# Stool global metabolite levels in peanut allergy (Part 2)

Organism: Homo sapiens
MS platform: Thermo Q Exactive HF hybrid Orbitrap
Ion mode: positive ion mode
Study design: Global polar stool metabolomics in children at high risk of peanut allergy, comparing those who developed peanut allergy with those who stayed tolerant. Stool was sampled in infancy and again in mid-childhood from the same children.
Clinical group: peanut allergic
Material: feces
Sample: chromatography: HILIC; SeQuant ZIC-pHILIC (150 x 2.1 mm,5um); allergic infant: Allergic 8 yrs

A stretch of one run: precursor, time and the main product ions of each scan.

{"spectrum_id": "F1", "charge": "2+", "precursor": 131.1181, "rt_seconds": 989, "moz": [114.0917,72.0816,131.1181,72.0453], "rel": [100.0,56.1,23.6,7.3]}

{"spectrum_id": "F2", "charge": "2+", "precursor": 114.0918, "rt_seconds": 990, "moz": [114.0917,79.0551,72.0815,69.0706,96.0812,55.0550,68.0503,85.8173,78.5149,78.5444,58.9373,85.9093,97.0655,107.8853], "rel": [100.0,5.8,5.3,4.0,3.2,3.0,1.8,1.2,1.2,1.2,1.2,1.2,1.1,1.1]}

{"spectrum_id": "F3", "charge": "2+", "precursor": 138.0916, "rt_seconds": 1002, "moz": [121.0650,90.2543,86.1996,91.0545,78.8576,72.4308,78.8862,107.8824,75.5395,72.4207,78.7933,78.8265,96.2239,86.1571], "rel": [100.0,8.0,7.8,7.7,7.5,7.3,7.0,6.8,6.2,6.2,6.1,6.0,5.9,5.9]}

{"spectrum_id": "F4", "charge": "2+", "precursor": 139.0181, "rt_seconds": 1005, "moz": [56.9656,122.0692,79.0698,72.6662,75.7423,82.6223,72.6194,72.5970,69.6696,86.7222,72.7621,86.4139,107.8797,75.7916], "rel": [100.0,40.3,35.7,29.5,29.3,28.7,27.2,26.4,26.0,25.6,25.0,24.9,24.9,24.5]}

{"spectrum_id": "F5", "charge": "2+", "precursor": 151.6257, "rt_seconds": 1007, "moz": [151.6257,58.0660,59.0738,128.6227,84.0814,60.0817,114.1280,74.0608,85.4351,78.1463,78.1748,78.1697,85.4085,245.4927], "rel": [100.0,38.1,29.8,8.7,5.1,4.4,4.3,4.1,1.7,1.3,1.2,1.2,1.1,1.1]}

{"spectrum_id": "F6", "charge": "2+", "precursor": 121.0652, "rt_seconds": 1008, "moz": [121.0650,103.0547,93.0704,91.0548,95.0498,105.0456,77.0392,53.0395,78.6648,85.8700,78.5686,75.3551,75.3390,86.3600], "rel": [100.0,38.0,29.8,27.5,14.8,8.7,5.2,2.9,2.2,2.0,2.0,1.9,1.9,1.7]}

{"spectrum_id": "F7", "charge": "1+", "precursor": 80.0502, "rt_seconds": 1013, "moz": [80.0502,53.0395], "rel": [100.0,1.7]}

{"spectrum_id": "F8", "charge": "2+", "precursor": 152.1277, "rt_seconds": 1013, "moz": [152.1274,58.0660,59.0739,129.1248,73.0655,59.0500,59.0694,135.1020,60.0771,134.0601,89.0605,114.1280,84.0817,154.3125], "rel": [100.0,23.0,19.7,10.1,8.3,5.7,5.4,5.3,5.0,4.7,4.6,2.2,2.0,1.8]}

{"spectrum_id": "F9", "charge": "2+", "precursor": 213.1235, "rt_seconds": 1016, "moz": [213.1236,123.0919,108.0687,95.0609,79.1026,79.1974,122.0838,79.1356,153.1029,75.8615,82.6925,82.7587,107.8776], "rel": [100.0,44.5,8.4,4.0,1.9,1.8,1.8,1.6,1.6,1.5,1.5,1.5,1.4]}

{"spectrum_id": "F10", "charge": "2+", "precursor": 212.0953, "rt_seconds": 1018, "moz": [212.0951,72.0816,58.0660,90.0921,123.0110,88.0764,59.0499,168.0692], "rel": [100.0,4.9,4.8,3.4,2.6,1.4,1.1,0.6]}

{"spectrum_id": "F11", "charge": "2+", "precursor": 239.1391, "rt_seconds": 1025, "moz": [84.0814,110.0604,239.1388,130.0864,56.0503,67.0549], "rel": [100.0,64.2,57.7,56.6,6.5,4.6]}

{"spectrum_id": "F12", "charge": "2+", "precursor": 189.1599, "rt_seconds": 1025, "moz": [189.1599,84.0814,130.0865,60.0817,67.0550], "rel": [100.0,79.0,67.6,30.8,6.7]}

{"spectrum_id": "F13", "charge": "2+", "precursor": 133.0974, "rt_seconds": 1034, "moz": [70.0659,116.0708,115.0872,133.0973], "rel": [100.0,39.4,6.7,3.9]}

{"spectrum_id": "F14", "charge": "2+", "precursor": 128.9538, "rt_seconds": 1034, "moz": [128.9537,62.9826,132.3696,72.3569,107.8777,78.7827,75.4675,78.7872,72.3172,82.3265,82.2996,96.2279,86.0524,78.9263], "rel": [100.0,18.8,3.1,2.6,2.4,2.3,2.3,2.3,2.2,2.2,2.2,2.1,2.1,2.1]}

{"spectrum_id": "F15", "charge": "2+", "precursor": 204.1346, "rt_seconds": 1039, "moz": [70.0660,112.0873,204.1352], "rel": [100.0,55.8,10.1]}

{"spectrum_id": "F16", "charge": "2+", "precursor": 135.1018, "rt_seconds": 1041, "moz": [73.0656,79.1525,107.8801,72.8139,69.9143,75.8942,72.8092,96.2286,121.7856,89.0605,72.8597,72.6730,79.3372,79.2563], "rel": [100.0,31.3,30.6,27.2,26.1,25.3,22.0,21.5,20.8,20.5,20.4,20.0,19.9,19.8]}

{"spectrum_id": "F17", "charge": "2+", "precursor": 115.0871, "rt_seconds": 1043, "moz": [70.0660,115.0870,97.0764], "rel": [100.0,29.8,6.5]}

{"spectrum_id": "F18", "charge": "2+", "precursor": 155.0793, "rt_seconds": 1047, "moz": [138.0526,155.0797,72.5118,78.8843,78.9470,72.4487,78.8795,86.2121,86.3005,90.3291,94.6793,114.0915,72.5033,75.6015], "rel": [100.0,87.3,15.4,14.6,14.4,13.8,13.7,13.7,13.6,13.5,13.5,13.4,12.8,12.7]}

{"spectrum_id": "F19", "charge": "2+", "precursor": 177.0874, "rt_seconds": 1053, "moz": [70.0659,116.0710,115.0869,160.0972,133.0976,177.0877,72.0816], "rel": [100.0,83.0,18.0,16.3,11.1,6.8,6.2]}

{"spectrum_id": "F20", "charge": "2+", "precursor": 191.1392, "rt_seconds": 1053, "moz": [84.0815,130.0865,191.1392,56.0505,128.1077,72.5982], "rel": [100.0,83.9,70.6,3.5,3.3,3.1]}

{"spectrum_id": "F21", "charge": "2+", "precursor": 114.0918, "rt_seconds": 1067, "moz": [114.0917,79.0550,69.0708,68.0502,96.0812,54.1226,58.9318,79.2285,72.7885,97.0650,82.8441,77.9404,132.8951,72.8207], "rel": [100.0,9.2,6.2,6.0,5.4,1.5,1.5,1.4,1.4,1.4,1.3,1.3,1.3,1.2]}

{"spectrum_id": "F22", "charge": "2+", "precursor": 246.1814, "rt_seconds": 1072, "moz": [246.1814,72.0816,229.1548,158.0813,175.1076,101.0240,140.0704,84.0450,107.8775,75.7070], "rel": [100.0,77.6,53.2,42.3,19.8,6.3,5.9,3.4,2.6,2.5]}

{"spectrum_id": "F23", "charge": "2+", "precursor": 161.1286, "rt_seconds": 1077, "moz": [70.0659,130.0865,161.1287,144.1021,84.0817,72.0817], "rel": [100.0,82.0,15.4,13.0,11.6,5.9]}

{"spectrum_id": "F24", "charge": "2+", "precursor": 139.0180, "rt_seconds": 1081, "moz": [56.9657,107.8799,86.3630,72.7461,75.7720,132.8286,154.9368,72.6724,75.7764,154.8872,90.6372,79.1855,132.8389,107.8879], "rel": [100.0,27.7,23.3,22.8,21.5,21.5,21.4,21.1,19.9,18.8,18.3,18.2,18.0,18.0]}

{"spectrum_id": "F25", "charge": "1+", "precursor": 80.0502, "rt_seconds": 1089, "moz": [80.0502,53.0395], "rel": [100.0,1.3]}

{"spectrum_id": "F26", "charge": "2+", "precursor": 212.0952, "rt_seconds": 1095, "moz": [212.0951,58.0660,72.0815,123.0109,90.0919,88.0764,59.0500,168.0687], "rel": [100.0,5.3,3.7,3.1,2.9,1.2,1.1,0.9]}

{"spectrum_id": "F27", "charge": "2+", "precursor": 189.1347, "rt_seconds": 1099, "moz": [189.1349,70.0660,74.0719,116.0711,84.0816,144.1136,172.1084,130.0866,57.0458,107.8867,90.5629,86.3669,86.3873,58.9395], "rel": [100.0,46.0,23.1,17.5,13.6,10.4,8.5,5.2,3.8,3.6,3.5,3.4,3.3,3.3]}

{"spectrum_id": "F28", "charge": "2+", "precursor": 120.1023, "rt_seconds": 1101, "moz": [85.0655,120.1021,84.0815,86.3641,107.8805,86.4827,79.1234,72.6433,75.8559,69.7331,75.7961,75.7215,79.0983,102.0914], "rel": [100.0,36.9,14.7,13.2,11.1,11.0,10.9,10.5,10.4,10.0,9.7,9.7,9.4,8.9]}

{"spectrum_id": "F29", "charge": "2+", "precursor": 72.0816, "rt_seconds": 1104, "moz": [72.0816,79.0377,55.0552,66.8927,75.7073,69.6531,75.7025,69.6650], "rel": [100.0,0.6,0.6,0.6,0.5,0.5,0.5,0.5]}

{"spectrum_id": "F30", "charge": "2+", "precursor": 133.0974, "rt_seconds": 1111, "moz": [70.0659,116.0710,115.0874], "rel": [100.0,42.6,7.4]}

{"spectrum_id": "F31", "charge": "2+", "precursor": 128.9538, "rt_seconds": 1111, "moz": [128.9537,62.9826,78.8208,78.7659,121.7901,86.3647,78.8144,86.0871,75.4847,72.3828,132.3238,64.4162,69.4210,72.3505], "rel": [100.0,20.4,3.6,3.0,3.0,2.9,2.7,2.7,2.6,2.6,2.6,2.6,2.4,2.4]}

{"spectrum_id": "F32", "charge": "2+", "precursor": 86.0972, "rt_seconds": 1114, "moz": [86.0971,69.0708,69.4339,78.6821,72.3578,72.3836,78.7882,75.4705,70.6967,72.3142,104.2075,78.6503,82.1878,100.4019], "rel": [100.0,4.5,1.0,0.8,0.8,0.8,0.7,0.7,0.6,0.6,0.6,0.6,0.6,0.6]}

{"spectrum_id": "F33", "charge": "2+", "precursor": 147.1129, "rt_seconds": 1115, "moz": [70.0659,130.0865,86.3593,77.9411,85.7160,81.9488,89.7555,85.7217,85.7693,78.4483,78.4535,85.8126,58.9354,81.9540], "rel": [100.0,55.3,5.5,5.0,4.6,4.6,4.4,4.2,4.1,4.1,4.1,4.0,3.9,3.9]}

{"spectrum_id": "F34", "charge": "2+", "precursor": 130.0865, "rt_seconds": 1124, "moz": [70.0659,130.0864,84.0815], "rel": [100.0,46.7,6.7]}

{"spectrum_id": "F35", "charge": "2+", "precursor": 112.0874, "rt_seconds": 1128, "moz": [95.0610,112.0873,68.0504,83.0613], "rel": [100.0,32.8,6.7,5.9]}

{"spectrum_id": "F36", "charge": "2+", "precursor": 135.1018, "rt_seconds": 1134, "moz": [73.0656,121.7862,86.3629,110.0165,107.8799,58.9353,94.9240,79.1432,79.2164,99.6219,96.2261,75.8840,69.7822,154.8774], "rel": [100.0,32.5,26.0,23.9,23.7,22.9,22.7,22.5,21.3,21.2,21.1,20.4,20.2,20.1]}

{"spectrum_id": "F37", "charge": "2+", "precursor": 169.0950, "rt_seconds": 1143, "moz": [169.0953,152.0706,134.0605,78.7825,64.4164,78.6196,78.6140,184.4806,78.5520,107.8824,85.8775,159.0724,78.5886,98.9762], "rel": [100.0,81.1,24.9,5.2,5.1,5.1,4.9,4.8,4.6,4.5,4.4,4.3,4.2,4.2]}

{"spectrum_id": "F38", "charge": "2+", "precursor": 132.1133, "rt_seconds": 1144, "moz": [115.0869,86.0970,98.0606,72.0815,55.0551,132.1133,78.3079,93.9423,89.6186,74.8740,78.3143,78.1420,121.7879,89.4618], "rel": [100.0,78.5,58.3,50.2,18.5,9.2,7.5,6.8,6.7,6.1,6.0,5.9,5.8,5.7]}

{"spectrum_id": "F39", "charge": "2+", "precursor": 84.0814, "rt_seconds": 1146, "moz": [84.0815,56.0503,55.0551,67.0552,75.8163,72.7155,72.6933,66.9960,69.7595,86.5299,79.1450,86.7217,58.9380,69.9387], "rel": [100.0,15.2,3.1,1.3,1.2,1.1,1.1,1.1,1.1,1.0,1.0,0.9,0.9,0.9]}

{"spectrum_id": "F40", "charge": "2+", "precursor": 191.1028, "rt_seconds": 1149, "moz": [84.0814,130.0863,160.0756,147.1129,148.0757,191.1022,56.0504], "rel": [100.0,69.7,48.4,27.4,10.8,8.1,5.7]}

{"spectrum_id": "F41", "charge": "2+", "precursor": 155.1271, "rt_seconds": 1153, "moz": [90.0952,137.1036,155.1273,60.0574], "rel": [100.0,53.1,10.3,4.8]}

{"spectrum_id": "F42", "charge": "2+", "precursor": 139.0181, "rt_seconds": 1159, "moz": [56.9657,79.4766,79.4375,72.9819,76.1413,110.5571,86.9473,86.8648,86.9411,79.4849,79.5851,96.2296,79.4577,72.9577], "rel": [100.0,22.1,20.4,20.0,19.5,19.2,18.9,18.5,17.8,17.0,16.8,16.8,16.7,16.4]}

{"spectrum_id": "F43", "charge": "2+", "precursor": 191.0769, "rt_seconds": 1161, "moz": [84.0815,130.0864,191.0768,147.1128,160.0759,129.1027,148.0759,128.0709,56.0504], "rel": [100.0,68.7,58.9,26.8,25.8,5.0,4.5,3.8,3.8]}

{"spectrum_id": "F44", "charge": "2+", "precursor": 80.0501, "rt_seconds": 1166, "moz": [80.0502,53.0395], "rel": [100.0,1.8]}

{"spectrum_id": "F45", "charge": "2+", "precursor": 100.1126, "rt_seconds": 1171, "moz": [83.0863,55.0551,100.1127,56.0504,82.0660,72.7485,72.7716,70.7001,79.2554,72.9280,86.6800,72.9066,70.0472,79.2293], "rel": [100.0,49.7,35.0,12.2,5.7,4.6,4.3,4.3,3.8,3.7,3.6,3.6,3.6,3.6]}

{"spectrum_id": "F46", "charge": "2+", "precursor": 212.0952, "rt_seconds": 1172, "moz": [212.0953,58.0661,72.0816,123.0114,90.0920,88.0765,168.0687,59.0500], "rel": [100.0,5.6,4.1,3.3,3.1,1.4,1.2,0.9]}

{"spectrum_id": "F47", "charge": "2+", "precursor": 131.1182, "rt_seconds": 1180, "moz": [85.0847,114.0924,84.0815,85.8898,75.2780,82.1158,78.6083,86.0395,72.0821,77.9368,72.1949,82.2555,78.5802,94.3175], "rel": [100.0,29.2,15.4,11.8,10.5,10.0,9.8,9.8,9.8,9.8,9.7,9.4,9.3,9.0]}

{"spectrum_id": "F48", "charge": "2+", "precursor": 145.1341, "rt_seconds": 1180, "moz": [128.1069,86.3595,96.2193,121.7805,85.4717,78.4141,89.7912,89.6700,64.4123,107.8701,78.3769,69.2813,71.5284,74.4445], "rel": [100.0,73.5,64.1,61.5,58.1,54.9,54.4,54.3,53.9,52.8,49.8,45.4,44.0,43.1]}

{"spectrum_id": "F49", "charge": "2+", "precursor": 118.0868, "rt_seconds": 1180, "moz": [72.0815,55.0551,118.0865,78.8116,131.9834,77.9423,72.3870,78.6257,85.9332,115.4931,121.7855,86.3597,78.7634,100.1197], "rel": [100.0,15.6,7.9,5.3,5.2,5.0,4.9,4.9,4.6,4.5,4.5,4.4,4.3,4.3]}

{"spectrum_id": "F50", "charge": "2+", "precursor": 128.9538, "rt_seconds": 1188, "moz": [128.9538,62.9825,84.0814,96.2280,78.0627,78.2111,85.5884,70.6979,78.3046,77.9414,86.3636,81.6288,74.8997,64.4157], "rel": [100.0,20.3,9.4,3.6,3.2,2.9,2.8,2.8,2.7,2.7,2.7,2.6,2.6,2.6]}

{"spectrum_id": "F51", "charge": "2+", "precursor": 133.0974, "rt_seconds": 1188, "moz": [70.0660,116.0708,154.0943,78.6803,78.6322,78.5714,94.3875,72.1645,75.3207,133.0979,85.9610,75.3079,86.3599,72.2063], "rel": [100.0,38.2,6.7,6.4,6.3,6.1,5.5,5.3,5.2,5.2,5.1,5.1,4.8,4.8]}

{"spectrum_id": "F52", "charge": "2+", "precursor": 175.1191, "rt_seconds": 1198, "moz": [175.1191,70.0659,60.0565,116.0710,158.0924,130.0980,157.1090], "rel": [100.0,73.3,32.1,26.9,18.1,9.4,4.1]}

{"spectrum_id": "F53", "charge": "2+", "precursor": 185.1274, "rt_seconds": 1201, "moz": [185.1275,75.0763,64.0509,122.0849,167.1037,138.1057,86.3617,79.1001,79.1218], "rel": [100.0,74.5,34.1,24.8,10.6,7.9,3.2,2.7,2.6]}

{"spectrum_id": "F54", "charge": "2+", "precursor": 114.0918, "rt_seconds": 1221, "moz": [114.0917,79.0549,96.0813,69.0706,68.0502,78.8338,69.4277,75.6282,55.0550,72.4601,75.6121,69.3945,69.5622,72.4920], "rel": [100.0,6.3,6.2,5.9,2.3,1.6,1.6,1.5,1.5,1.4,1.2,1.2,1.2,1.2]}

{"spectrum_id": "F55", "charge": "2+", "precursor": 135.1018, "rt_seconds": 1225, "moz": [73.0657,96.2273,107.8818,75.9975,86.4837,79.1330,77.9432,58.9348,103.8460,154.9677,72.9349,58.9379,76.0415,75.8048], "rel": [100.0,32.2,31.2,29.9,29.2,27.9,26.7,25.4,24.7,24.6,24.5,24.4,24.2,24.0]}

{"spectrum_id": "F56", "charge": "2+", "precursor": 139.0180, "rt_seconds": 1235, "moz": [56.9656,79.2266,79.2318,72.7641,77.9407,75.8949,69.8272,72.7684,86.5974,121.7814,79.2043,82.7887,64.4138,107.8756], "rel": [100.0,58.4,32.6,31.2,28.2,27.6,27.3,26.0,24.8,24.5,24.0,22.2,22.2,21.7]}

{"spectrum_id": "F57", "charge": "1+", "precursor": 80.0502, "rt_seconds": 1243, "moz": [80.0502,53.0395], "rel": [100.0,1.3]}

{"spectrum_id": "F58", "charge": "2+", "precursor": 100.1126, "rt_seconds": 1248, "moz": [83.0862,55.0551,100.1127,72.6651,86.3635,79.1258], "rel": [100.0,59.0,31.8,4.5,3.5,3.4]}

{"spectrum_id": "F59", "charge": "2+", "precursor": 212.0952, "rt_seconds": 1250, "moz": [212.0952,58.0661,90.0919,72.0816,123.0112,168.0692,88.0765,59.0499], "rel": [100.0,3.9,3.1,3.0,2.9,1.0,1.0,0.5]}

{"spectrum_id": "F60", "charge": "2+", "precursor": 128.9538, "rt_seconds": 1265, "moz": [128.9537,62.9825,75.6972,79.1876,72.5761,64.4128,86.3703,72.5508,78.9949,79.0239,86.4362,86.3597,72.6236,58.9356], "rel": [100.0,20.5,2.9,2.6,2.4,2.3,2.3,2.3,2.3,2.2,2.2,2.2,2.1,2.1]}
